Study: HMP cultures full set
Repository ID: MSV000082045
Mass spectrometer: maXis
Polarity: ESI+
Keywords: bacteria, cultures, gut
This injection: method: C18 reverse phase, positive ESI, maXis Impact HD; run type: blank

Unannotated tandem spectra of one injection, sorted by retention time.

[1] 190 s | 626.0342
116.0064, 15; 159.9722, 15; 177.9733, 52; 183.0589, 48; 187.9545, 23; 205.9512, 37; 211.0331, 32; 212.9979, 12; 229.0435, 29; 273.0042, 100; 274.0067, 12; 300.9858, 79; 301.9856, 17; 326.0507, 70; 327.0515, 15; 328.0514, 12; 360.9048, 11; 397.9943, 82; 398.9944, 12; 511.0330, 26; 622.7394, 16; 624.5054, 9

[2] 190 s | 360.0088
86.0491, 15; 102.9864, 23; 120.0251, 14; 140.9970, 20; 156.0017, 46; 167.9966, 24; 179.9934, 17; 182.0089, 14; 182.8678, 14; 183.9810, 21; 184.9901, 17; 205.9975, 14; 213.9783, 17; 217.0403, 15; 258.0268, 14; 270.0152, 82; 282.0163, 19; 296.0294, 18; 300.0154, 100; 301.0179, 26; 314.0313, 33; 360.0097, 83

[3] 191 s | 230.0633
86.0480, 70; 87.0511, 5; 99.0114, 4; 99.0254, 4; 111.9422, 4; 118.0248, 7; 125.0044, 9; 132.0342, 100; 133.0331, 6; 135.9786, 4; 138.0211, 4; 152.9987, 6; 181.0128, 10; 183.0238, 5; 184.0797, 19; 190.8689, 5; 203.0255, 6; 206.9787, 7; 211.9261, 4; 211.9763, 5; 212.0650, 6; 230.0648, 4

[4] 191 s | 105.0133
79.0082, 22; 102.4750, 3; 102.9998, 11; 103.1777, 5; 103.3372, 6; 105.0132, 100

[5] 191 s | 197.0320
98.0072, 14; 124.0512, 8; 130.0386, 7; 140.9811, 4; 141.0579, 3; 145.9546, 4; 148.9362, 5; 152.0293, 5; 152.9463, 3; 153.9984, 15; 154.0830, 5; 154.8637, 4; 169.0518, 10; 169.9596, 4; 175.9757, 4; 180.0140, 4; 190.8914, 2; 197.0339, 100

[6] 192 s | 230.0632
86.0464, 100; 87.0514, 9; 95.9866, 7; 99.0260, 18; 116.0114, 7; 118.0278, 15; 131.9249, 7; 132.0336, 98; 133.0351, 17; 139.0109, 8; 142.9748, 9; 149.0011, 7; 153.0224, 7; 181.0122, 20; 184.0198, 8; 184.0784, 12; 198.9497, 9; 199.0030, 9; 211.0048, 13; 211.0390, 8; 212.0627, 7; 230.0638, 22

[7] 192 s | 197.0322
98.0108, 11; 101.0049, 10; 124.0486, 5; 138.0287, 6; 153.9932, 5; 156.0087, 10; 161.0498, 14; 169.0551, 6; 172.8926, 8; 174.8905, 6; 192.8863, 7; 197.0311, 100

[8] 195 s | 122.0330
76.9951, 1; 79.0091, 7; 87.9723, 2; 102.9990, 3; 104.9907, 3; 105.0131, 100; 105.8758, 1; 106.0159, 11; 113.9022, 2; 122.0332, 20

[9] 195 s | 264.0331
83.9964, 21; 85.0001, 12; 86.0473, 20; 99.0268, 9; 102.9969, 5; 106.9881, 7; 110.0126, 32; 120.0178, 82; 121.0246, 8; 123.9730, 8; 140.9964, 11; 166.0034, 100; 167.0051, 14; 177.8650, 6; 199.0146, 7; 202.9811, 7; 223.0042, 7; 223.0505, 5; 225.0092, 6; 227.0038, 35; 228.0031, 11; 244.0533, 11

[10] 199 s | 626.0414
116.0101, 26; 183.0638, 40; 187.9548, 76; 188.9584, 9; 205.9574, 56; 206.9636, 8; 211.0433, 74; 212.0421, 11; 229.0405, 10; 273.0074, 100; 274.0082, 14; 300.9892, 29; 326.0549, 57; 327.0597, 28; 328.0661, 6; 383.0481, 7; 397.9963, 59; 415.0319, 11; 431.0244, 5; 511.0307, 16; 512.0332, 5; 584.5080, 6

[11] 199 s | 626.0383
116.0094, 26; 183.0600, 31; 184.0657, 8; 187.9537, 20; 205.9570, 49; 206.9649, 6; 211.0419, 68; 212.0442, 12; 229.0437, 5; 273.0063, 60; 274.0073, 12; 300.9883, 48; 301.9882, 8; 326.0548, 100; 327.0582, 11; 393.7884, 5; 397.9955, 77; 398.9979, 13; 483.0425, 5; 511.0271, 15; 512.0136, 7; 622.7430, 7

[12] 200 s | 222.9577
84.9130, 17; 103.9949, 11; 118.9310, 14; 120.0155, 28; 129.9899, 13; 144.9215, 12; 152.8741, 12; 160.9213, 12; 162.8880, 12; 170.9486, 11; 182.8910, 12; 183.9241, 15; 193.9035, 10; 196.8804, 22; 204.8978, 11; 206.9309, 12; 208.9050, 21; 208.9284, 28; 209.0256, 11; 209.9162, 15; 214.8614, 10; 222.9568, 100

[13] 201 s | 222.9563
110.0060, 15; 110.0215, 9; 120.0208, 38; 125.0115, 14; 129.0375, 24; 141.8843, 13; 154.9708, 10; 164.8306, 9; 168.9525, 9; 169.0164, 12; 169.9397, 13; 175.0009, 8; 180.8963, 19; 181.9905, 24; 184.9291, 14; 196.8712, 8; 202.0037, 8; 207.9345, 9; 208.9111, 31; 210.8900, 11; 217.8981, 10; 222.9571, 100

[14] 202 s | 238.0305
86.0507, 5; 94.0168, 5; 103.0003, 4; 108.0182, 5; 120.0198, 22; 136.0433, 10; 148.0028, 7; 148.0383, 5; 149.9753, 4; 164.9896, 4; 170.9597, 5; 178.0363, 83; 179.0399, 13; 180.0133, 5; 191.9630, 4; 210.9995, 6; 211.0352, 4; 214.8771, 4; 218.9770, 4; 225.9723, 4; 230.8606, 4; 238.0312, 100

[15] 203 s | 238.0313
89.0049, 3; 109.0065, 5; 110.0126, 4; 115.0283, 3; 119.0206, 6; 120.0201, 4; 121.0257, 8; 130.9340, 3; 135.9962, 3; 136.0441, 21; 148.0065, 9; 148.9397, 3; 150.0501, 5; 163.9850, 3; 178.0368, 72; 179.0399, 8; 193.0064, 3; 200.0641, 3; 213.9519, 4; 219.7867, 3; 228.9964, 3; 238.0322, 100

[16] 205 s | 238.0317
81.0121, 7; 94.0133, 6; 94.1283, 6; 96.0320, 10; 109.0084, 17; 109.0436, 11; 121.0253, 12; 131.9763, 6; 133.0392, 4; 136.0450, 20; 137.0265, 11; 148.0016, 39; 149.0290, 8; 150.0475, 5; 158.9164, 5; 162.0146, 11; 162.9409, 7; 170.8725, 7; 178.0060, 4; 178.0376, 100; 179.0361, 11; 238.0279, 84

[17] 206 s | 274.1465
88.0261, 10; 104.0110, 2; 106.0325, 6; 140.9265, 4; 175.0197, 2; 180.0072, 2; 189.0175, 3; 198.8169, 1; 230.1445, 3; 230.8138, 2; 256.1436, 12; 257.1446, 2; 262.0070, 2; 274.1456, 100

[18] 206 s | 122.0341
79.0163, 3; 80.9441, 3; 103.0006, 3; 105.0145, 100; 106.0172, 17; 111.9843, 3; 122.0342, 17

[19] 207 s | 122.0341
79.0107, 5; 88.9558, 3; 94.9991, 2; 96.9446, 2; 103.0052, 2; 105.0142, 100; 106.0161, 12; 106.8741, 1; 106.9305, 2; 122.0333, 28

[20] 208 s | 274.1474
86.0137, 6; 88.0230, 4; 106.0318, 8; 111.9689, 5; 142.0187, 4; 152.0367, 6; 170.9060, 4; 177.0804, 4; 191.9211, 5; 212.1337, 4; 213.0234, 5; 221.1248, 4; 227.9939, 5; 230.1311, 6; 233.0186, 13; 243.9732, 7; 244.9512, 4; 251.8523, 4; 254.1320, 12; 255.1322, 15; 272.1339, 5; 274.1478, 100

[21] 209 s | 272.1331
83.9980, 10; 100.0232, 26; 141.9455, 11; 150.9501, 8; 169.0941, 8; 212.0578, 9; 233.0127, 9; 234.9496, 8; 240.8197, 13; 240.9380, 13; 248.0081, 10; 248.3047, 14; 252.9676, 7; 254.1287, 100; 255.1241, 8; 256.1406, 12; 264.7623, 5; 272.1327, 56

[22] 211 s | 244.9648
98.0049, 6; 120.0200, 37; 121.0282, 8; 124.0180, 7; 128.9192, 5; 141.9693, 10; 153.9995, 7; 157.0230, 8; 160.9928, 9; 179.9324, 6; 181.0128, 8; 182.8863, 7; 193.0444, 7; 196.9200, 7; 201.0272, 6; 201.0465, 9; 202.9716, 10; 207.9418, 10; 221.0501, 9; 226.1141, 7; 229.0535, 6; 244.9656, 100

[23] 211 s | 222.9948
84.9142, 3; 113.0159, 3; 119.0239, 5; 120.0193, 2; 120.9692, 13; 127.9749, 5; 148.9516, 100; 149.8816, 6; 149.9515, 30; 150.0736, 3; 150.9574, 5; 157.9571, 5; 162.9284, 6; 166.9544, 6; 176.9712, 21; 177.9651, 6; 178.8915, 3; 196.9459, 3; 201.0068, 5; 201.0255, 3; 202.0330, 4; 212.0075, 7

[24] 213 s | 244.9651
86.0492, 5; 109.9658, 5; 120.0199, 16; 124.0174, 4; 128.9674, 3; 137.0044, 3; 146.9230, 3; 174.0142, 5; 181.0085, 7; 182.0169, 4; 188.0439, 5; 194.9831, 4; 198.0399, 7; 198.9177, 5; 199.0773, 5; 201.0316, 4; 204.0129, 4; 227.9477, 5; 227.9917, 3; 229.0228, 3; 233.0383, 4; 244.9639, 100

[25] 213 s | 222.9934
105.9821, 4; 120.0196, 2; 130.0192, 3; 136.8602, 3; 148.9507, 100; 149.9511, 10; 162.9672, 2; 166.0059, 2; 166.9519, 2; 168.9076, 2; 173.9647, 2; 176.9707, 38; 189.9066, 3; 189.9550, 3; 193.0384, 4; 200.9933, 3; 222.9913, 6

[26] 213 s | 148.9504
83.9974, 17; 84.9746, 9; 85.0396, 12; 86.9780, 8; 94.9966, 5; 102.0039, 27; 103.9924, 8; 118.9709, 12; 120.9671, 28; 131.8625, 11; 132.9634, 8; 148.9510, 100

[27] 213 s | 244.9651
86.0503, 15; 98.0087, 8; 103.9968, 6; 120.0229, 8; 144.9764, 7; 153.9985, 6; 169.9072, 13; 172.0148, 8; 175.9386, 12; 178.9359, 8; 181.0096, 30; 197.9280, 8; 202.9562, 8; 207.9072, 5; 215.9323, 10; 217.0364, 8; 218.0271, 8; 223.9479, 8; 244.9658, 100

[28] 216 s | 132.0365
85.9742, 5; 86.0238, 3; 86.0501, 100; 87.0525, 7; 88.9547, 7; 90.8971, 7; 98.9183, 13; 106.0210, 8; 108.8576, 5; 132.0370, 33

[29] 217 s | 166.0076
79.0097, 3; 81.9986, 4; 84.0367, 3; 84.9143, 24; 99.9691, 4; 102.9986, 5; 119.0081, 2; 120.0206, 100; 120.9227, 4; 121.0236, 9; 121.0421, 4; 123.9423, 3; 125.9212, 3; 131.9666, 3; 139.0537, 5; 143.9235, 7; 147.9683, 2; 148.9450, 2; 148.9953, 4; 160.9906, 4; 161.9286, 7; 166.0076, 24

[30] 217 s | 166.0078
84.0327, 3; 84.9061, 4; 102.9187, 5; 111.0226, 3; 120.0202, 100; 121.0212, 6; 122.0560, 2; 123.0402, 3; 124.0042, 2; 130.9834, 11; 131.9827, 4; 139.0555, 2; 139.9755, 3; 148.9870, 6; 166.0079, 28

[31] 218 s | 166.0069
79.0114, 6; 80.9861, 6; 84.9137, 28; 96.0376, 8; 102.9148, 18; 102.9948, 4; 105.0123, 7; 118.0056, 6; 118.9518, 6; 119.8586, 8; 120.0203, 100; 121.0224, 13; 131.0072, 6; 135.0533, 9; 139.0193, 9; 139.0544, 8; 145.9296, 6; 145.9915, 9; 148.0085, 5; 153.9389, 6; 161.9453, 11; 166.0081, 18

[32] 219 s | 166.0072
84.9123, 33; 93.0205, 7; 104.9896, 11; 109.9543, 10; 120.0205, 100; 121.0216, 16; 122.0003, 7; 123.0306, 5; 125.9209, 6; 137.9857, 9; 139.0557, 15; 143.9268, 12; 148.9878, 7; 166.0073, 31

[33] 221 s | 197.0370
82.0202, 6; 84.9038, 6; 98.0111, 5; 100.0238, 5; 110.0371, 5; 124.0506, 5; 127.0306, 6; 129.0006, 7; 135.0252, 6; 136.9781, 7; 151.9459, 7; 153.9799, 7; 153.9997, 13; 161.9313, 8; 169.0546, 12; 197.0364, 100

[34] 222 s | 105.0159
79.0104, 13; 102.9999, 7; 105.0164, 100

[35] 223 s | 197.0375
98.0108, 6; 99.0089, 6; 115.9096, 7; 124.0390, 5; 125.0511, 5; 133.9051, 5; 136.8667, 6; 151.9088, 10; 151.9284, 4; 154.0010, 11; 155.0084, 5; 163.0724, 6; 166.8470, 4; 169.0463, 6; 169.0645, 6; 171.9368, 6; 190.8678, 5; 192.9302, 7; 197.0372, 100

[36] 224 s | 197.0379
98.0047, 7; 99.0118, 8; 121.0142, 5; 122.9938, 5; 123.0126, 7; 124.0501, 3; 125.0569, 9; 126.0533, 5; 127.8783, 4; 154.0015, 7; 169.0478, 11; 169.0798, 5; 170.0109, 5; 172.8387, 6; 172.9008, 10; 190.8734, 4; 191.9290, 4; 197.0396, 100

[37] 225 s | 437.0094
83.9994, 7; 130.9404, 4; 131.9849, 4; 136.0129, 11; 178.0187, 4; 200.9604, 4; 203.0101, 100; 204.0121, 7; 207.0201, 22; 234.0323, 7; 236.0098, 5; 248.9735, 4; 278.8130, 5; 292.0638, 5; 325.9473, 4; 327.0151, 5; 343.0591, 5; 348.8374, 4; 357.9676, 6; 365.9546, 5; 403.9240, 4; 434.9630, 5

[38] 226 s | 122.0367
78.9864, 3; 79.0114, 3; 105.0171, 100; 106.0199, 12; 106.9645, 4; 122.0366, 46

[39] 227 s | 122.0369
79.0098, 5; 103.0020, 3; 105.0159, 100; 106.0198, 16; 122.0379, 15

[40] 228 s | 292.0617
81.9854, 6; 100.0241, 5; 111.9807, 5; 120.0213, 100; 121.0240, 11; 127.0481, 16; 127.9494, 10; 130.9852, 8; 137.0030, 6; 137.0135, 6; 165.0744, 7; 166.0104, 73; 167.0163, 24; 209.0572, 20; 225.7887, 5; 228.9506, 8; 233.0773, 6; 244.9151, 6; 250.9702, 5; 258.0542, 11; 262.8457, 8; 267.8836, 12

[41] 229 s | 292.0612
103.0028, 4; 119.0121, 5; 119.9499, 5; 120.0215, 92; 121.0247, 16; 127.0487, 12; 155.0212, 4; 160.9746, 4; 166.0078, 100; 167.0164, 6; 172.8672, 4; 187.9523, 4; 207.0188, 6; 216.7888, 5; 220.9099, 4; 233.0053, 4; 244.9860, 5; 248.0178, 5; 249.0730, 8; 254.9248, 5; 255.9499, 7; 267.8829, 4

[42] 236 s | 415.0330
75.0026, 3; 91.0064, 7; 105.0121, 2; 107.0340, 18; 119.0278, 100; 120.0332, 8; 122.0003, 3; 128.9881, 4; 135.0157, 25; 166.9930, 2; 208.0054, 2; 212.8495, 3; 225.9353, 2; 230.7674, 2; 260.7963, 3; 272.9218, 2; 281.0135, 4; 286.9392, 4; 337.8148, 2; 356.7416, 3; 368.9086, 2; 380.9385, 3

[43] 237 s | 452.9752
98.9264, 6; 141.0365, 6; 164.9539, 6; 172.0422, 7; 208.9839, 9; 230.7991, 8; 259.0002, 9; 315.0085, 9; 315.9272, 7; 343.3840, 7; 346.0492, 8; 349.2538, 9; 349.9902, 8; 355.9628, 6; 359.6703, 7; 365.3133, 8; 400.3987, 7; 413.7832, 6; 415.7208, 7; 430.9614, 8; 435.0913, 8; 452.9706, 100

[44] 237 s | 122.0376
103.0049, 4; 105.0183, 100; 106.0188, 11; 122.0369, 15

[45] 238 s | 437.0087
111.9977, 3; 136.0105, 11; 138.8507, 3; 185.0304, 3; 187.9809, 4; 192.8252, 3; 193.8590, 3; 203.0119, 39; 204.0173, 14; 204.7675, 2; 205.0244, 3; 207.0208, 7; 236.0051, 4; 256.9525, 3; 270.9046, 3; 292.7976, 2; 294.7610, 3; 306.9927, 3; 322.0148, 3; 351.9139, 2; 379.3599, 3; 437.0087, 100

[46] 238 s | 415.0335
86.0483, 4; 107.0340, 5; 115.0002, 7; 119.0279, 100; 120.0320, 19; 127.0268, 7; 129.9853, 5; 132.0430, 5; 135.0219, 24; 137.0020, 4; 159.0383, 4; 162.8550, 5; 168.9512, 5; 170.9304, 6; 207.9944, 4; 208.9658, 5; 233.9806, 4; 249.8706, 4; 285.0617, 5; 290.0285, 5; 300.9450, 5; 412.8672, 5

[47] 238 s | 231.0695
86.0507, 100; 96.9788, 11; 118.0153, 7; 126.0149, 6; 132.0369, 10; 142.0825, 5; 172.8715, 5; 183.0529, 6; 184.1998, 3

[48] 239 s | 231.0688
83.9983, 3; 86.0513, 100; 87.0545, 11; 105.0127, 4; 110.0116, 2; 118.0289, 8; 119.0299, 4; 129.9814, 4; 135.0155, 4; 156.0252, 2; 168.8731, 3; 169.9129, 5; 173.0117, 3; 182.9975, 2; 185.0815, 4; 186.8982, 4; 197.0419, 4; 202.9844, 4; 231.0656, 21

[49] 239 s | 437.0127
86.0516, 9; 115.9821, 8; 129.0401, 7; 136.0108, 46; 166.9895, 7; 193.8390, 9; 202.9630, 15; 203.0111, 100; 204.0156, 19; 206.9843, 8; 207.0205, 15; 208.0293, 8; 216.9939, 7; 220.9813, 10; 225.9376, 12; 228.9307, 10; 235.0065, 15; 241.8933, 9; 305.9424, 8; 320.9788, 7; 322.9716, 8; 354.8277, 8

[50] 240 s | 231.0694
82.9737, 5; 86.0506, 100; 87.0550, 7; 118.0297, 4; 162.9231, 8; 169.0547, 5; 170.9565, 5; 181.9796, 6; 185.0829, 9; 187.0594, 10; 192.9367, 8; 211.0457, 5; 218.0531, 4; 220.9817, 6; 231.0681, 24

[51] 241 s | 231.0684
86.0516, 100; 118.0286, 11; 129.0412, 9; 147.9353, 11; 159.9967, 12; 161.9650, 5; 164.0721, 11; 185.0867, 8; 185.9311, 7; 231.0671, 9

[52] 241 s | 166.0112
84.9139, 12; 91.0070, 2; 103.0002, 4; 104.0019, 3; 109.9672, 2; 117.9790, 3; 120.0238, 100; 120.0662, 5; 121.0241, 4; 125.0080, 2; 125.9284, 2; 139.0629, 3; 143.9135, 2; 148.9639, 3; 148.9937, 2; 161.9341, 1; 166.0108, 17

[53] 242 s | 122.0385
78.9328, 3; 79.0069, 2; 80.9379, 2; 98.9699, 4; 103.0026, 2; 104.9917, 2; 105.0184, 100; 105.1094, 2; 106.0215, 10; 122.0390, 13

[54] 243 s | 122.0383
76.9955, 4; 79.0137, 12; 103.0014, 4; 104.9810, 5; 105.0185, 100; 122.0396, 29

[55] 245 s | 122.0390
79.0122, 4; 80.9878, 2; 103.0048, 4; 104.8672, 2; 104.9939, 2; 105.0190, 100; 106.0212, 10; 113.9034, 2; 122.0381, 24

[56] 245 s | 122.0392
79.0134, 5; 100.8927, 4; 102.9994, 6; 104.0071, 5; 105.0182, 100; 106.0211, 10; 122.0395, 36

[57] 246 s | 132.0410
85.9198, 6; 86.0518, 100; 87.0555, 11; 97.0167, 4; 132.0415, 69

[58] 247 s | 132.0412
86.0528, 100; 87.0565, 12; 87.9911, 9; 90.9019, 8; 91.0082, 5; 107.9290, 6; 111.9633, 6; 113.9040, 13; 114.9762, 8; 132.0392, 49

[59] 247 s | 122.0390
79.0128, 14; 103.0059, 1; 105.0181, 100; 106.0217, 9; 111.9880, 2; 113.9197, 4; 122.0410, 12

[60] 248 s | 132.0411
85.8817, 6; 85.9918, 9; 86.0520, 100; 87.0581, 18; 111.9732, 18; 113.8948, 6; 113.9103, 8; 126.9386, 11; 132.0409, 35

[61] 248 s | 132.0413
85.8956, 4; 86.0531, 100; 87.0571, 9; 92.9762, 6; 97.9444, 4; 110.0199, 6; 113.9046, 6; 124.9591, 4; 132.0414, 36

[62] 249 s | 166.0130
80.9070, 7; 84.9127, 23; 99.9955, 3; 103.0045, 9; 120.0247, 100; 121.0233, 5; 125.9287, 6; 128.0486, 5; 131.9879, 9; 139.0630, 4; 140.9597, 6; 141.9641, 9; 143.9338, 6; 148.9727, 6; 161.9330, 6; 166.0128, 17

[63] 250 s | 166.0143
84.9159, 42; 92.0024, 9; 97.9418, 7; 102.9204, 14; 119.9964, 5; 120.0244, 100; 120.9269, 5; 121.0058, 8; 121.0258, 7; 124.0309, 7; 125.9245, 3; 130.9385, 7; 130.9875, 5; 135.9010, 4; 143.9317, 13; 148.9927, 8; 151.9487, 9; 161.9373, 6; 166.0121, 31
